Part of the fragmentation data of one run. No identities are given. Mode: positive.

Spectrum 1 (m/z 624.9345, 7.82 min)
mass=99.086, height=30
mass=115.081, height=45
mass=117.097, height=124
mass=147.072, height=31
mass=175.138, height=74
mass=233.180, height=40
mass=361.186, height=41
mass=389.251, height=29
mass=477.991, height=35
mass=535.309, height=52
mass=540.010, height=89
mass=558.023, height=32
mass=622.030, height=999
mass=623.035, height=189

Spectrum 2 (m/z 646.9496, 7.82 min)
mass=103.045, height=478
mass=115.078, height=320
mass=117.096, height=999
mass=157.128, height=225
mass=163.103, height=228
mass=175.138, height=638
mass=233.180, height=370
mass=405.214, height=252
mass=463.259, height=224
mass=521.299, height=227
mass=579.325, height=233
mass=637.381, height=309
mass=643.430, height=311
mass=643.934, height=257

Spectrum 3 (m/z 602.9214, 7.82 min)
mass=81.038, height=183
mass=99.087, height=253
mass=103.044, height=403
mass=115.082, height=183
mass=117.097, height=999
mass=165.096, height=272
mass=175.138, height=674
mass=186.130, height=196
mass=233.179, height=285
mass=331.212, height=184
mass=433.242, height=220
mass=491.287, height=238
mass=549.323, height=242
mass=576.389, height=256

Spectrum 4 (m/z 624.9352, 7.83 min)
mass=103.045, height=47
mass=115.080, height=55
mass=117.097, height=118
mass=157.127, height=35
mass=175.138, height=94
mass=233.179, height=65
mass=361.188, height=47
mass=477.271, height=53
mass=477.990, height=55
mass=540.006, height=136
mass=558.020, height=44
mass=593.351, height=50
mass=622.031, height=999
mass=623.037, height=165

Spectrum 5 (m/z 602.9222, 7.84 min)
mass=87.051, height=334
mass=103.044, height=412
mass=115.082, height=211
mass=117.098, height=999
mass=157.109, height=261
mass=157.127, height=246
mass=165.096, height=426
mass=175.139, height=618
mass=233.179, height=181
mass=313.202, height=230
mass=433.245, height=196
mass=491.292, height=224
mass=549.334, height=195
mass=576.395, height=209

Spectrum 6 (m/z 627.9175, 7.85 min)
mass=115.081, height=410
mass=117.097, height=999
mass=157.110, height=376
mass=157.126, height=360
mass=175.137, height=408
mass=233.179, height=476
mass=361.189, height=515
mass=389.254, height=671
mass=419.229, height=655
mass=477.270, height=531
mass=535.310, height=690
mass=593.356, height=834
mass=598.403, height=655
mass=598.902, height=373

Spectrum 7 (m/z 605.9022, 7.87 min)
mass=103.045, height=341
mass=117.098, height=567
mass=165.096, height=999
mass=175.137, height=273
mass=233.182, height=176
mass=313.207, height=166
mass=331.206, height=288
mass=375.203, height=437
mass=389.254, height=216
mass=433.243, height=379
mass=491.288, height=178
mass=549.326, height=340
mass=576.393, height=247
mass=576.892, height=141

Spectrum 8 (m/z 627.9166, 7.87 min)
mass=99.086, height=467
mass=117.096, height=999
mass=131.075, height=739
mass=157.108, height=489
mass=175.136, height=581
mass=261.228, height=335
mass=337.237, height=418
mass=361.189, height=616
mass=389.258, height=572
mass=419.243, height=449
mass=477.274, height=343
mass=535.309, height=528
mass=593.353, height=581
mass=626.403, height=581

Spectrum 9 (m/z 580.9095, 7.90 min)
mass=60.060, height=175
mass=87.049, height=340
mass=117.062, height=298
mass=117.097, height=999
mass=146.066, height=334
mass=157.128, height=300
mass=175.137, height=388
mass=313.202, height=239
mass=447.266, height=288
mass=447.296, height=211
mass=546.379, height=187
mass=554.371, height=330
mass=554.876, height=173
mass=563.354, height=253

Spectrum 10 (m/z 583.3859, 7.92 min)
mass=87.050, height=22
mass=117.096, height=38
mass=175.138, height=31
mass=233.179, height=24
mass=371.239, height=22
mass=389.215, height=39
mass=389.251, height=25
mass=447.256, height=19
mass=505.299, height=38
mass=554.373, height=34
mass=554.868, height=24
mass=555.373, height=15
mass=563.350, height=27
mass=583.377, height=999

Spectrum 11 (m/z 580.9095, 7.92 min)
mass=81.038, height=258
mass=117.061, height=431
mass=117.097, height=999
mass=175.138, height=673
mass=186.132, height=286
mass=233.182, height=424
mass=291.220, height=246
mass=389.217, height=382
mass=447.260, height=481
mass=505.301, height=350
mass=554.373, height=476
mass=554.873, height=317
mass=563.341, height=375
mass=577.393, height=272

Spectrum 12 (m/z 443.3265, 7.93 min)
mass=107.092, height=36
mass=121.107, height=77
mass=123.124, height=48
mass=135.121, height=53
mass=149.102, height=196
mass=149.139, height=54
mass=151.081, height=999
mass=152.085, height=86
mass=161.139, height=36
mass=165.096, height=44
mass=177.095, height=80
mass=191.112, height=378
mass=205.128, height=246
mass=223.174, height=38

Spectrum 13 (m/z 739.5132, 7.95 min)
mass=86.103, height=331
mass=116.076, height=253
mass=117.098, height=217
mass=120.087, height=289
mass=175.138, height=142
mass=233.169, height=151
mass=263.144, height=430
mass=264.143, height=93
mass=346.280, height=105
mass=364.289, height=119
mass=459.362, height=445
mass=460.362, height=229
mass=737.488, height=999
mass=737.989, height=882

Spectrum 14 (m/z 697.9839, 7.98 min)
mass=87.051, height=192
mass=103.046, height=200
mass=115.080, height=269
mass=117.097, height=999
mass=133.093, height=217
mass=157.129, height=184
mass=175.139, height=944
mass=176.144, height=175
mass=186.130, height=197
mass=233.180, height=336
mass=447.303, height=235
mass=623.359, height=193
mass=694.464, height=554
mass=694.968, height=209

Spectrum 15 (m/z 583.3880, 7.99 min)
mass=109.108, height=41
mass=117.064, height=45
mass=117.096, height=83
mass=131.077, height=58
mass=233.178, height=41
mass=389.221, height=45
mass=447.259, height=64
mass=505.331, height=40
mass=554.371, height=95
mass=583.380, height=999

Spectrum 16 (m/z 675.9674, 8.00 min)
mass=87.051, height=230
mass=99.086, height=274
mass=103.044, height=281
mass=108.091, height=262
mass=115.080, height=203
mass=117.097, height=999
mass=157.127, height=274
mass=175.138, height=718
mass=233.179, height=362
mass=389.258, height=272
mass=405.210, height=266
mass=579.342, height=223
mass=649.438, height=205
mass=672.453, height=202

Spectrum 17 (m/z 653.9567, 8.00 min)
mass=99.089, height=342
mass=103.045, height=264
mass=117.096, height=950
mass=118.100, height=245
mass=147.071, height=259
mass=157.127, height=347
mass=175.138, height=999
mass=186.129, height=257
mass=233.180, height=615
mass=291.219, height=235
mass=313.204, height=294
mass=593.352, height=227
mass=627.422, height=306
mass=651.384, height=351

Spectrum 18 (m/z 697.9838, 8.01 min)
mass=103.043, height=172
mass=108.089, height=211
mass=117.096, height=749
mass=157.108, height=200
mass=157.128, height=242
mass=175.138, height=570
mass=313.201, height=165
mass=391.195, height=195
mass=447.291, height=165
mass=565.319, height=240
mass=623.360, height=365
mass=681.413, height=159
mass=694.465, height=999
mass=694.963, height=424

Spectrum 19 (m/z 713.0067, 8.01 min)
mass=87.051, height=133
mass=99.087, height=202
mass=108.092, height=314
mass=117.097, height=999
mass=131.076, height=281
mass=133.092, height=269
mass=157.123, height=147
mass=175.137, height=646
mass=177.116, height=254
mass=233.178, height=233
mass=291.218, height=202
mass=537.328, height=179
mass=653.416, height=188
mass=711.439, height=333

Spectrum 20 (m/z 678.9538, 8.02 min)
mass=87.051, height=505
mass=99.086, height=409
mass=103.046, height=371
mass=117.097, height=999
mass=133.092, height=336
mass=175.137, height=969
mass=347.172, height=357
mass=389.253, height=469
mass=405.218, height=434
mass=447.296, height=311
mass=521.292, height=651
mass=579.339, height=306
mass=637.385, height=516
mass=677.409, height=495

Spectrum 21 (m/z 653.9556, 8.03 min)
mass=87.052, height=267
mass=103.045, height=471
mass=115.082, height=271
mass=117.096, height=999
mass=175.139, height=771
mass=205.112, height=321
mass=233.178, height=326
mass=313.204, height=266
mass=361.191, height=289
mass=419.227, height=360
mass=447.296, height=235
mass=477.276, height=286
mass=535.311, height=398
mass=651.394, height=239

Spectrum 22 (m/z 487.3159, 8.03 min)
mass=81.075, height=60
mass=121.107, height=57
mass=135.122, height=79
mass=159.125, height=75
mass=181.089, height=54
mass=192.055, height=65
mass=193.094, height=54
mass=195.107, height=104
mass=197.086, height=999
mass=198.089, height=103
mass=231.105, height=162
mass=235.103, height=55
mass=237.113, height=129
mass=259.138, height=57

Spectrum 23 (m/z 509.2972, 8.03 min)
mass=142.033, height=999
mass=507.312, height=521

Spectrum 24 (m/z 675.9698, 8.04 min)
mass=103.046, height=256
mass=115.082, height=238
mass=117.096, height=802
mass=157.127, height=446
mass=175.139, height=518
mass=177.117, height=286
mass=186.129, height=389
mass=191.097, height=304
mass=233.180, height=424
mass=389.257, height=338
mass=637.375, height=482
mass=672.449, height=999
mass=672.951, height=607
mass=673.454, height=269

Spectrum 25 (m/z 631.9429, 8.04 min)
mass=87.051, height=270
mass=99.086, height=240
mass=103.047, height=364
mass=108.093, height=215
mass=117.097, height=825
mass=157.128, height=369
mass=175.139, height=999
mass=186.128, height=205
mass=233.180, height=476
mass=317.163, height=217
mass=375.204, height=224
mass=433.246, height=280
mass=491.284, height=203
mass=549.321, height=205

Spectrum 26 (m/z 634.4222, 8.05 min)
mass=87.050, height=474
mass=103.044, height=540
mass=115.082, height=298
mass=117.097, height=999
mass=175.138, height=768
mass=233.178, height=271
mass=375.201, height=408
mass=389.256, height=334
mass=433.242, height=470
mass=447.297, height=243
mass=491.283, height=494
mass=549.327, height=387
mass=605.407, height=462
mass=607.365, height=375

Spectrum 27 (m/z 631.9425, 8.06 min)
mass=87.049, height=265
mass=103.045, height=684
mass=117.097, height=999
mass=157.111, height=281
mass=157.127, height=246
mass=175.138, height=550
mass=233.181, height=590
mass=375.205, height=303
mass=389.259, height=267
mass=433.244, height=355
mass=491.288, height=382
mass=549.324, height=348
mass=605.406, height=296
mass=607.368, height=352

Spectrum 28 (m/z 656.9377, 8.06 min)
mass=103.043, height=234
mass=117.097, height=999
mass=157.107, height=238
mass=157.129, height=221
mass=175.137, height=631
mass=313.201, height=361
mass=331.209, height=205
mass=361.188, height=207
mass=389.254, height=229
mass=419.231, height=250
mass=477.272, height=419
mass=535.311, height=272
mass=593.357, height=221
mass=627.419, height=291

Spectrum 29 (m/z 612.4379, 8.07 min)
mass=87.051, height=638
mass=99.087, height=475
mass=108.093, height=472
mass=115.080, height=311
mass=117.098, height=999
mass=131.077, height=548
mass=137.113, height=270
mass=157.127, height=643
mass=175.138, height=522
mass=233.179, height=369
mass=389.220, height=236
mass=609.341, height=483
mass=610.350, height=335

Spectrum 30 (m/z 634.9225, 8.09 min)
mass=87.051, height=36
mass=103.045, height=67
mass=117.097, height=111
mass=175.139, height=70
mass=186.129, height=31
mass=233.179, height=60
mass=313.201, height=42
mass=375.202, height=52
mass=433.244, height=54
mass=491.292, height=52
mass=549.324, height=30
mass=605.404, height=35
mass=607.365, height=46
mass=634.913, height=999

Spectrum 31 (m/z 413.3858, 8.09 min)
mass=149.101, height=999
mass=150.104, height=122
mass=151.079, height=51
mass=161.137, height=43
mass=174.108, height=43
mass=175.118, height=73
mass=189.132, height=405
mass=190.135, height=84
mass=413.386, height=31

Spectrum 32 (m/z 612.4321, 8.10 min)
mass=87.052, height=491
mass=108.093, height=437
mass=115.080, height=414
mass=117.097, height=996
mass=137.114, height=341
mass=157.127, height=451
mass=175.139, height=999
mass=186.132, height=322
mass=389.221, height=451
mass=389.253, height=360
mass=471.383, height=333
mass=583.395, height=408
mass=583.899, height=368
mass=609.345, height=711

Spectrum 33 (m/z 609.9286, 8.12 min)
mass=117.061, height=276
mass=117.097, height=999
mass=137.112, height=322
mass=157.108, height=276
mass=175.138, height=985
mass=186.129, height=287
mass=331.178, height=322
mass=389.214, height=273
mass=389.260, height=353
mass=447.260, height=243
mass=505.301, height=267
mass=563.336, height=276
mass=583.399, height=509
mass=583.881, height=219

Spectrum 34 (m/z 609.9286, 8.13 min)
mass=87.049, height=340
mass=99.085, height=445
mass=117.097, height=999
mass=157.128, height=396
mass=175.137, height=631
mass=313.202, height=313
mass=389.220, height=281
mass=389.250, height=356
mass=447.258, height=309
mass=447.296, height=415
mass=563.341, height=344
mass=583.401, height=450
mass=583.894, height=417
mass=606.406, height=308

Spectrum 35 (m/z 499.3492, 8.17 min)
mass=87.051, height=26
mass=133.092, height=15
mass=332.101, height=15
mass=481.333, height=45
mass=482.335, height=26
mass=497.276, height=37
mass=497.361, height=104
mass=499.342, height=999

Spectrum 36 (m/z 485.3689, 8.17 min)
mass=321.280, height=999
mass=322.284, height=173
mass=482.369, height=227
mass=483.273, height=98
mass=483.347, height=415
mass=483.380, height=829

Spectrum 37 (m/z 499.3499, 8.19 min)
mass=108.091, height=54
mass=497.275, height=109
mass=497.316, height=90
mass=497.361, height=308
mass=499.343, height=999

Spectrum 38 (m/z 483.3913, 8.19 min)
mass=165.097, height=92
mass=299.069, height=55
mass=321.281, height=109
mass=331.264, height=60
mass=395.292, height=62
mass=399.320, height=65
mass=463.354, height=62
mass=481.260, height=182
mass=481.366, height=999

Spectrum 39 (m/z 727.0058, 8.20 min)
mass=99.086, height=402
mass=115.083, height=212
mass=117.097, height=999
mass=147.071, height=179
mass=157.129, height=193
mass=175.137, height=741
mass=186.127, height=194
mass=233.180, height=287
mass=565.321, height=184
mass=623.363, height=222
mass=681.403, height=173
mass=722.984, height=233
mass=723.487, height=665
mass=723.985, height=456

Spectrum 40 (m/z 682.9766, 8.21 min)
mass=99.087, height=269
mass=103.045, height=305
mass=115.080, height=297
mass=117.097, height=999
mass=157.111, height=305
mass=157.129, height=397
mass=175.137, height=774
mass=186.130, height=218
mass=233.180, height=428
mass=389.253, height=212
mass=419.230, height=348
mass=447.300, height=271
mass=593.354, height=219
mass=651.393, height=311

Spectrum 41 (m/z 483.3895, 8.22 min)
mass=194.134, height=21
mass=399.324, height=26
mass=400.330, height=30
mass=480.315, height=40
mass=481.260, height=25
mass=481.368, height=235
mass=483.384, height=999

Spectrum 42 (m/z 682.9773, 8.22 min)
mass=87.050, height=224
mass=99.087, height=332
mass=103.045, height=381
mass=108.091, height=220
mass=117.097, height=999
mass=157.128, height=229
mass=175.138, height=833
mass=186.130, height=245
mass=233.179, height=284
mass=389.253, height=276
mass=477.274, height=310
mass=593.357, height=343
mass=651.397, height=334
mass=656.444, height=316

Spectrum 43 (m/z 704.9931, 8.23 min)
mass=99.086, height=286
mass=103.045, height=352
mass=108.092, height=426
mass=117.096, height=999
mass=157.110, height=325
mass=157.127, height=343
mass=175.138, height=810
mass=184.078, height=325
mass=233.180, height=414
mass=447.297, height=326
mass=579.335, height=320
mass=637.377, height=299
mass=695.424, height=376
mass=701.470, height=419

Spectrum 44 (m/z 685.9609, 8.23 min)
mass=99.087, height=447
mass=103.046, height=396
mass=117.096, height=999
mass=157.126, height=337
mass=175.137, height=531
mass=186.130, height=299
mass=233.179, height=384
mass=389.252, height=343
mass=419.228, height=368
mass=447.293, height=340
mass=477.268, height=396
mass=535.313, height=391
mass=593.354, height=329
mass=651.389, height=417

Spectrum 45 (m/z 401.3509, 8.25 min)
mass=97.071, height=697
mass=109.071, height=999
mass=109.108, height=96
mass=123.087, height=153
mass=123.123, height=86
mass=149.139, height=123
mass=161.138, height=83
mass=163.155, height=81
mass=173.138, height=92
mass=299.240, height=205
mass=365.324, height=100
mass=383.335, height=328
mass=384.339, height=97
mass=401.345, height=486

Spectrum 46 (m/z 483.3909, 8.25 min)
mass=321.275, height=157
mass=481.266, height=176
mass=481.302, height=167
mass=481.368, height=999

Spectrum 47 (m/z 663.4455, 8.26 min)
mass=103.046, height=413
mass=117.097, height=999
mass=157.108, height=244
mass=175.138, height=562
mass=186.128, height=252
mass=233.181, height=435
mass=255.160, height=252
mass=375.204, height=405
mass=389.256, height=326
mass=433.241, height=458
mass=447.302, height=305
mass=491.284, height=423
mass=549.327, height=404
mass=607.366, height=275

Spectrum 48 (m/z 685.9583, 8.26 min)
mass=103.045, height=43
mass=115.082, height=42
mass=117.097, height=159
mass=175.139, height=120
mass=186.127, height=54
mass=255.162, height=39
mass=361.183, height=40
mass=389.258, height=43
mass=419.225, height=57
mass=447.297, height=50
mass=477.269, height=44
mass=593.347, height=40
mass=651.395, height=44
mass=685.948, height=999

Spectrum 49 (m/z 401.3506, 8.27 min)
mass=95.092, height=84
mass=97.071, height=690
mass=109.071, height=999
mass=121.106, height=90
mass=123.086, height=168
mass=133.107, height=83
mass=135.123, height=81
mass=147.122, height=95
mass=149.138, height=97
mass=161.137, height=102
mass=177.133, height=75
mass=299.241, height=115
mass=383.335, height=247
mass=401.345, height=305

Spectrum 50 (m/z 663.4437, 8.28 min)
mass=99.086, height=220
mass=103.045, height=184
mass=117.096, height=999
mass=157.108, height=199
mass=161.084, height=209
mass=175.139, height=375
mass=186.129, height=332
mass=233.181, height=423
mass=375.207, height=204
mass=389.255, height=205
mass=433.241, height=257
mass=491.285, height=253
mass=549.326, height=205
mass=607.369, height=249

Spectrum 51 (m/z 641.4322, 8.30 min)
mass=99.088, height=468
mass=108.092, height=440
mass=115.082, height=323
mass=117.097, height=999
mass=157.125, height=612
mass=175.103, height=459
mass=175.138, height=908
mass=233.174, height=313
mass=313.202, height=339
mass=389.256, height=421
mass=447.265, height=650
mass=563.338, height=337
mass=612.418, height=509
mass=621.373, height=342

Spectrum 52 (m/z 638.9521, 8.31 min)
mass=99.086, height=268
mass=108.092, height=194
mass=117.061, height=205
mass=117.096, height=999
mass=157.126, height=432
mass=175.139, height=707
mass=186.127, height=188
mass=233.180, height=200
mass=389.219, height=323
mass=447.275, height=234
mass=563.343, height=279
mass=612.410, height=262
mass=612.915, height=284
mass=635.430, height=211

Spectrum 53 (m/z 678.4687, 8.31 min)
mass=99.089, height=434
mass=117.097, height=999
mass=131.074, height=524
mass=157.128, height=506
mass=175.137, height=787
mass=331.219, height=510
mass=447.289, height=489
mass=463.288, height=638
mass=505.333, height=576
mass=521.326, height=423
mass=641.421, height=385
mass=641.913, height=718
mass=674.930, height=406
mass=675.437, height=642

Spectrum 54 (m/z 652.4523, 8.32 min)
mass=103.045, height=311
mass=115.079, height=249
mass=117.096, height=999
mass=157.110, height=327
mass=175.137, height=578
mass=233.181, height=311
mass=317.161, height=216
mass=375.205, height=228
mass=389.254, height=212
mass=433.241, height=223
mass=607.367, height=304
mass=649.420, height=394
mass=649.910, height=212
mass=650.412, height=290

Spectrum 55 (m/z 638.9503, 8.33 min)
mass=99.087, height=322
mass=117.098, height=999
mass=157.127, height=258
mass=175.101, height=267
mass=175.140, height=403
mass=233.179, height=342
mass=313.204, height=306
mass=389.217, height=310
mass=389.253, height=404
mass=447.281, height=376
mass=505.300, height=455
mass=563.342, height=493
mass=612.418, height=451
mass=621.383, height=460

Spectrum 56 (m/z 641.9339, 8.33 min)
mass=99.087, height=404
mass=117.097, height=999
mass=157.109, height=624
mass=157.128, height=402
mass=175.139, height=831
mass=233.180, height=384
mass=389.218, height=566
mass=389.254, height=486
mass=447.261, height=617
mass=505.306, height=481
mass=563.344, height=579
mass=612.421, height=554
mass=612.917, height=517
mass=621.393, height=429

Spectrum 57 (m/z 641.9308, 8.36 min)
mass=115.082, height=45
mass=117.061, height=34
mass=117.096, height=102
mass=175.139, height=66
mass=177.119, height=34
mass=389.220, height=59
mass=389.250, height=55
mass=447.259, height=40
mass=505.296, height=34
mass=563.367, height=35
mass=612.416, height=81
mass=612.926, height=42
mass=621.377, height=54
mass=641.922, height=999

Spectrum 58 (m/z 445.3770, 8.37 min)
mass=109.106, height=60
mass=119.093, height=53
mass=149.101, height=130
mass=163.117, height=124
mass=165.096, height=999
mass=166.099, height=84
mass=177.096, height=108
mass=203.110, height=92
mass=204.118, height=63
mass=205.129, height=83
mass=219.144, height=87
mass=231.139, height=76
mass=427.362, height=70
mass=428.362, height=71

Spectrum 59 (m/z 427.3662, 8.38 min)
mass=83.092, height=61
mass=149.103, height=91
mass=163.117, height=66
mass=165.097, height=999
mass=166.101, height=112
mass=175.117, height=66
mass=177.094, height=147
mass=191.111, height=177
mass=201.132, height=61
mass=203.111, height=113
mass=205.124, height=93
mass=217.125, height=53
mass=219.143, height=70
mass=231.143, height=53

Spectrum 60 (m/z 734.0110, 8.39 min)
mass=87.051, height=286
mass=99.086, height=353
mass=103.046, height=267
mass=108.093, height=340
mass=115.081, height=212
mass=117.097, height=999
mass=157.110, height=306
mass=157.128, height=374
mass=175.138, height=718
mass=186.128, height=244
mass=233.179, height=390
mass=447.298, height=213
mass=637.380, height=235
mass=695.423, height=221

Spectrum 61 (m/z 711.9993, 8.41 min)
mass=99.086, height=303
mass=103.044, height=353
mass=108.091, height=410
mass=115.080, height=289
mass=117.097, height=999
mass=157.127, height=325
mass=175.138, height=820
mass=186.130, height=508
mass=205.112, height=284
mass=233.180, height=430
mass=477.268, height=297
mass=593.349, height=282
mass=651.406, height=346
mass=709.433, height=395

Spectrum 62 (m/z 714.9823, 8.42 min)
mass=103.044, height=413
mass=115.082, height=581
mass=117.097, height=999
mass=157.110, height=366
mass=175.138, height=952
mass=186.130, height=484
mass=233.180, height=664
mass=389.255, height=471
mass=419.227, height=441
mass=447.294, height=454
mass=535.313, height=358
mass=593.354, height=562
mass=651.396, height=510
mass=709.436, height=713

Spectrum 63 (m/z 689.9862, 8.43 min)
mass=99.087, height=405
mass=103.044, height=426
mass=108.091, height=266
mass=115.081, height=319
mass=117.097, height=999
mass=157.109, height=264
mass=157.128, height=321
mass=175.138, height=639
mass=186.130, height=250
mass=233.177, height=587
mass=375.204, height=318
mass=433.242, height=312
mass=607.370, height=378
mass=665.407, height=259

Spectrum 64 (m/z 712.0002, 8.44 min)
mass=87.050, height=304
mass=99.087, height=336
mass=103.045, height=422
mass=117.097, height=999
mass=157.127, height=432
mass=175.138, height=899
mass=233.178, height=320
mass=389.253, height=382
mass=419.225, height=318
mass=535.309, height=316
mass=651.395, height=347
mass=708.479, height=390
mass=709.126, height=300
mass=709.441, height=390

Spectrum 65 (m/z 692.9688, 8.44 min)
mass=103.045, height=363
mass=115.082, height=385
mass=117.097, height=814
mass=157.128, height=474
mass=175.138, height=999
mass=186.130, height=466
mass=233.178, height=343
mass=313.201, height=421
mass=389.252, height=566
mass=433.245, height=440
mass=447.297, height=546
mass=549.322, height=509
mass=607.369, height=423
mass=665.410, height=534

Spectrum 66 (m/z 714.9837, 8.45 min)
mass=103.046, height=394
mass=117.096, height=999
mass=157.107, height=391
mass=175.137, height=758
mass=186.130, height=488
mass=389.254, height=341
mass=419.226, height=415
mass=447.297, height=374
mass=477.270, height=278
mass=505.339, height=288
mass=535.310, height=537
mass=593.353, height=336
mass=651.396, height=432
mass=709.434, height=353

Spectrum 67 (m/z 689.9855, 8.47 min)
mass=103.046, height=478
mass=108.093, height=427
mass=115.082, height=432
mass=117.097, height=999
mass=157.109, height=301
mass=175.137, height=569
mass=186.128, height=275
mass=233.181, height=456
mass=389.252, height=374
mass=433.243, height=358
mass=447.300, height=249
mass=491.286, height=261
mass=549.323, height=241
mass=665.410, height=299

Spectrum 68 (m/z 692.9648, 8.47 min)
mass=99.086, height=52
mass=103.044, height=43
mass=117.096, height=138
mass=157.110, height=45
mass=175.139, height=113
mass=233.182, height=54
mass=375.202, height=66
mass=389.253, height=69
mass=433.246, height=60
mass=491.283, height=50
mass=549.321, height=47
mass=607.365, height=59
mass=665.412, height=48
mass=692.956, height=999

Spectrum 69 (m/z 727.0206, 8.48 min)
mass=87.051, height=219
mass=99.087, height=197
mass=108.092, height=264
mass=117.097, height=999
mass=131.077, height=227
mass=157.112, height=204
mass=157.126, height=256
mass=175.139, height=752
mass=177.119, height=217
mass=186.129, height=298
mass=233.179, height=435
mass=389.254, height=287
mass=391.234, height=174
mass=447.294, height=171

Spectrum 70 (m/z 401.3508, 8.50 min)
mass=109.071, height=123
mass=137.065, height=999
mass=138.069, height=67
mass=163.081, height=76
mass=177.097, height=320
mass=191.111, height=62
mass=277.158, height=49
mass=399.224, height=56

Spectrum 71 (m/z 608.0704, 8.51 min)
mass=109.106, height=130
mass=117.098, height=289
mass=121.107, height=149
mass=135.122, height=187
mass=149.137, height=130
mass=189.168, height=140
mass=205.200, height=160
mass=233.180, height=144
mass=257.230, height=167
mass=369.355, height=999
mass=370.356, height=319
mass=389.256, height=175
mass=447.298, height=161
mass=505.336, height=130

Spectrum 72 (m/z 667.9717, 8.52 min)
mass=117.061, height=259
mass=117.097, height=999
mass=157.111, height=352
mass=175.138, height=875
mass=233.181, height=293
mass=389.221, height=408
mass=447.266, height=460
mass=505.301, height=384
mass=563.350, height=301
mass=621.391, height=261
mass=641.435, height=292
mass=664.769, height=758
mass=665.097, height=679
mass=665.436, height=396

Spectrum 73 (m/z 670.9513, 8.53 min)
mass=117.061, height=47
mass=117.097, height=155
mass=157.109, height=47
mass=157.126, height=50
mass=175.139, height=100
mass=233.181, height=60
mass=389.219, height=63
mass=389.257, height=52
mass=447.258, height=57
mass=447.299, height=54
mass=505.298, height=50
mass=563.350, height=48
mass=641.436, height=61
mass=670.942, height=999

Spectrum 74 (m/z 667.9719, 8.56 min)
mass=117.061, height=377
mass=117.098, height=674
mass=175.139, height=577
mass=233.178, height=391
mass=389.217, height=366
mass=447.259, height=474
mass=447.291, height=448
mass=505.308, height=314
mass=621.391, height=286
mass=664.452, height=713
mass=664.765, height=999
mass=664.953, height=361
mass=665.096, height=790
mass=665.443, height=609

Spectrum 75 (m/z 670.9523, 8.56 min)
mass=87.052, height=251
mass=117.061, height=318
mass=117.097, height=999
mass=157.129, height=293
mass=175.138, height=464
mass=233.181, height=432
mass=331.214, height=280
mass=389.222, height=365
mass=389.257, height=549
mass=447.258, height=327
mass=563.371, height=437
mass=621.386, height=266
mass=641.443, height=312
mass=669.432, height=260

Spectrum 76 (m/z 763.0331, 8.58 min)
mass=87.050, height=311
mass=99.086, height=300
mass=103.045, height=294
mass=115.082, height=441
mass=117.097, height=999
mass=157.129, height=250
mass=175.139, height=813
mass=186.130, height=296
mass=233.179, height=394
mass=389.252, height=240
mass=447.300, height=306
mass=579.334, height=262
mass=695.420, height=321
mass=759.859, height=248

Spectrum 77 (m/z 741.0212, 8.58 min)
mass=99.086, height=293
mass=103.044, height=449
mass=117.097, height=999
mass=157.127, height=447
mass=175.139, height=836
mass=186.129, height=392
mass=205.111, height=312
mass=233.179, height=468
mass=389.252, height=406
mass=447.296, height=350
mass=505.339, height=303
mass=563.378, height=277
mass=651.393, height=279
mass=709.433, height=283

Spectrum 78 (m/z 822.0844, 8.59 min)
mass=87.051, height=253
mass=99.086, height=311
mass=115.081, height=328
mass=117.097, height=999
mass=133.093, height=258
mass=157.129, height=258
mass=175.138, height=833
mass=186.129, height=270
mass=233.179, height=484
mass=389.254, height=274
mass=447.299, height=232
mass=563.381, height=233
mass=639.395, height=235
mass=756.479, height=212

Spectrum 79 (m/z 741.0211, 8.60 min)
mass=99.086, height=302
mass=103.044, height=253
mass=108.091, height=245
mass=117.097, height=999
mass=157.127, height=346
mass=175.138, height=676
mass=186.130, height=242
mass=233.180, height=437
mass=389.254, height=363
mass=419.229, height=286
mass=447.295, height=442
mass=593.354, height=232
mass=651.393, height=235
mass=709.433, height=266

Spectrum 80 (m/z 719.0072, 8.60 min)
mass=99.086, height=246
mass=103.043, height=309
mass=108.093, height=576
mass=115.080, height=421
mass=117.098, height=999
mass=157.128, height=397
mass=175.138, height=824
mass=186.131, height=242
mass=233.181, height=531
mass=389.255, height=354
mass=433.243, height=385
mass=491.281, height=261
mass=549.328, height=302
mass=665.405, height=305

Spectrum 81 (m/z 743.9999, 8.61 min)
mass=99.087, height=57
mass=117.097, height=159
mass=157.128, height=66
mass=175.139, height=140
mass=186.128, height=86
mass=233.179, height=61
mass=389.256, height=69
mass=419.226, height=59
mass=447.293, height=94
mass=535.314, height=60
mass=593.351, height=62
mass=651.393, height=62
mass=709.432, height=50
mass=743.990, height=999

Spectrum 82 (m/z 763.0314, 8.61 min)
mass=99.087, height=243
mass=103.045, height=217
mass=108.093, height=205
mass=115.082, height=356
mass=117.097, height=987
mass=157.128, height=198
mass=175.138, height=522
mass=233.178, height=318
mass=447.297, height=245
mass=637.384, height=254
mass=695.412, height=212
mass=759.517, height=999
mass=759.861, height=225
mass=760.019, height=475

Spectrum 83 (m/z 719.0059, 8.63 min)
mass=99.087, height=259
mass=108.092, height=268
mass=115.081, height=204
mass=117.097, height=999
mass=137.113, height=185
mass=157.128, height=356
mass=175.138, height=587
mass=186.130, height=227
mass=233.180, height=405
mass=375.204, height=241
mass=389.256, height=259
mass=433.239, height=197
mass=491.287, height=218
mass=665.412, height=271

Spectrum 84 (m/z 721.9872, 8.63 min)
mass=99.087, height=52
mass=103.045, height=50
mass=117.097, height=162
mass=157.128, height=50
mass=175.138, height=104
mass=186.129, height=53
mass=233.180, height=52
mass=375.204, height=57
mass=389.255, height=54
mass=447.298, height=58
mass=491.288, height=51
mass=549.324, height=69
mass=665.407, height=65
mass=721.978, height=999

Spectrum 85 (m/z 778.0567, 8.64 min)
mass=99.087, height=245
mass=115.082, height=439
mass=117.097, height=999
mass=157.112, height=281
mass=157.129, height=321
mass=175.138, height=983
mass=177.119, height=238
mass=233.181, height=623
mass=331.214, height=263
mass=389.255, height=231
mass=447.293, height=437
mass=563.378, height=258
mass=609.386, height=323
mass=725.467, height=405

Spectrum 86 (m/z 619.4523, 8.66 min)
mass=87.051, height=485
mass=99.087, height=616
mass=108.093, height=388
mass=115.081, height=489
mass=117.097, height=999
mass=133.091, height=629
mass=157.128, height=535
mass=175.136, height=831
mass=233.179, height=395
mass=389.249, height=462
mass=447.292, height=425
mass=505.337, height=516
mass=540.008, height=552
mass=558.019, height=354

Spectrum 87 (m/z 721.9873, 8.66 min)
mass=87.051, height=217
mass=99.086, height=300
mass=103.046, height=244
mass=117.097, height=999
mass=157.110, height=226
mass=157.129, height=310
mass=175.137, height=567
mass=186.129, height=253
mass=233.181, height=266
mass=375.200, height=236
mass=389.251, height=302
mass=447.294, height=261
mass=505.335, height=247
mass=665.408, height=349

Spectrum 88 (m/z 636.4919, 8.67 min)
mass=99.086, height=263
mass=117.096, height=991
mass=157.108, height=272
mass=157.128, height=302
mass=175.138, height=848
mass=233.180, height=502
mass=313.205, height=462
mass=331.214, height=455
mass=389.258, height=863
mass=447.294, height=999
mass=448.301, height=299
mass=505.338, height=735
mass=563.379, height=461
mass=621.419, height=494

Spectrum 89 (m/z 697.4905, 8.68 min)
mass=87.049, height=272
mass=99.088, height=272
mass=115.081, height=329
mass=117.061, height=384
mass=117.098, height=999
mass=133.092, height=228
mass=157.127, height=330
mass=175.138, height=593
mass=177.119, height=232
mass=233.178, height=349
mass=389.255, height=258
mass=447.259, height=349
mass=621.391, height=222
mass=670.453, height=232

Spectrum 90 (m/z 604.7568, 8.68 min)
mass=89.066, height=324
mass=99.085, height=455
mass=117.097, height=999
mass=133.091, height=447
mass=175.138, height=652
mass=313.202, height=349
mass=331.212, height=341
mass=389.256, height=795
mass=437.237, height=518
mass=447.298, height=740
mass=495.279, height=385
mass=505.338, height=400
mass=553.319, height=402
mass=563.378, height=332

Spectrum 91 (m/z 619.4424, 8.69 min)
mass=87.049, height=328
mass=108.090, height=212
mass=117.097, height=999
mass=133.090, height=340
mass=157.129, height=325
mass=175.137, height=578
mass=389.251, height=492
mass=447.293, height=337
mass=481.265, height=291
mass=505.338, height=412
mass=540.008, height=430
mass=558.025, height=434
mass=563.379, height=236
mass=597.348, height=320

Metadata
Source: Mus musculus
MS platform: impact
Preparation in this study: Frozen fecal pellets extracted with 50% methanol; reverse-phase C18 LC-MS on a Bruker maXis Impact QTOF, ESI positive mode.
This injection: method: LC-MS C18 positive ESI, maXis Impact; material: feces; treatment: Trypanosoma cruzi infection (CL+Luc); extract: 50% methanol; latitude and longitude as deposited: 32.84 N, 117.26 W; health: Chagas disease (infected); time: day 49 post-infection; infection phase: post
Keywords: Chagas, fecal, Trypanosoma cruzi
